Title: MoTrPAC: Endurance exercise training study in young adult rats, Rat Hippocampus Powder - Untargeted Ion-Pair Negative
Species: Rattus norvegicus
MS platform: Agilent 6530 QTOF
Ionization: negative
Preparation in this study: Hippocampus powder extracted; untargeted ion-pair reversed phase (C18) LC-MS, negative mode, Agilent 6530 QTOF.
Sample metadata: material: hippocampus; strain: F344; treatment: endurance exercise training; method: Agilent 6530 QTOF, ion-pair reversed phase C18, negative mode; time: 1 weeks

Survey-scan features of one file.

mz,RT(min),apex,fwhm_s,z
475.329,15.07,1.3e3,7,-
790.588,15.07,1.1e3,7,-
741.809,15.09,3.8e3,7,-
679.109,15.09,2.9e3,6,1
911.764,15.09,2.8e3,7,-
1081.719,15.09,2.7e3,7,-
307.194,15.09,2.5e3,5,-
421.204,15.09,2.4e3,6,-
767.259,15.09,2.4e3,5,-
571.854,15.09,2.1e3,7,-
934.042,15.09,2.0e3,7,-
977.504,15.09,1.8e3,5,-
852.237,15.09,1.7e3,5,-
1104.001,15.09,1.6e3,6,-
486.876,15.09,1.6e3,7,-
671.267,15.09,1.2e3,4,-
764.556,15.09,1.0e3,7,-
59.015,15.10,4.8e3,7,-
509.155,15.10,4.6e3,6,1
494.297,15.10,3.4e3,16,-
975.499,15.10,3.3e3,4,-
568.257,15.10,2.6e3,7,-
810.602,15.10,2.0e3,7,-
681.298,15.10,1.6e3,6,-
1019.022,15.10,1.4e3,6,-
312.173,15.10,1.4e3,7,-
1040.038,15.10,1.3e3,7,-
668.628,15.10,1.3e3,7,-
961.486,15.10,1.1e3,7,-
568.355,15.10,1.1e3,6,-
528.473,15.10,1.1e3,7,-
540.333,15.10,1.1e3,9,-
551.032,15.10,1.0e3,6,-
568.310,15.12,1.3e3,8,-
671.356,15.12,1.0e3,5,-
628.315,15.14,2.0e3,4,-
574.382,15.14,1.1e3,5,-
646.324,15.19,1.1e3,4,-
971.189,15.22,1.4e3,6,-
475.327,15.22,1.3e3,11,-
